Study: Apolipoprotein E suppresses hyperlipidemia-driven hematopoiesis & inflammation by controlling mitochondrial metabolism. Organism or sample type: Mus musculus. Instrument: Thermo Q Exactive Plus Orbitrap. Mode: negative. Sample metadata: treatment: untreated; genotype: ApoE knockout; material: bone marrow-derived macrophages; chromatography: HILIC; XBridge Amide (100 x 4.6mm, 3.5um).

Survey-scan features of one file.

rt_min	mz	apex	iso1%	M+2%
5.97	296.9292	1.7e5	-	-
5.97	294.9313	1.7e5	-	-
5.97	155.0716	1.4e5	-	-
5.97	318.9860	9.7e4	-	-
5.97	247.0747	6.9e4	-	-
5.97	123.0453	6.1e4	-	-
6.00	291.1451	1.0e6	14	-
6.00	357.1561	4.1e5	16	-
6.00	217.1447	3.7e5	-	-
6.00	140.9866	1.7e5	-	-
6.00	99.0451	1.1e5	-	-
6.00	218.1116	8.6e4	-	-
6.00	393.2136	8.3e4	-	-
6.00	225.0749	7.4e4	-	-
6.00	213.8260	7.2e4	-	-
6.00	373.1506	6.1e4	-	-
6.00	333.1559	6.0e4	-	-
6.00	375.2030	5.9e4	-	-
6.00	444.0526	5.6e4	-	-
6.00	279.1008	5.6e4	-	-
6.00	167.8369	5.5e4	-	-
6.00	269.1398	5.5e4	-	-
6.00	190.0804	5.0e4	-	-
6.00	241.0486	3.6e4	-	-
6.03	201.1134	5.6e5	12	-
6.03	231.0875	3.6e5	-	-
6.03	177.0770	2.7e5	-	-
6.03	252.9787	2.4e5	-	-
6.03	259.1188	2.3e5	-	-
6.03	289.1294	1.5e5	-	-
6.03	273.1345	1.5e5	-	-
6.03	199.0614	1.4e5	-	-
6.03	277.1294	1.3e5	-	-
6.03	275.1501	1.1e5	-	-
6.03	317.1610	1.0e5	-	-
6.03	259.1551	9.6e4	-	-
6.03	267.1370	8.4e4	-	-
6.03	273.1709	7.3e4	-	-
6.03	287.1138	7.2e4	-	-
6.03	183.1392	6.9e4	-	-
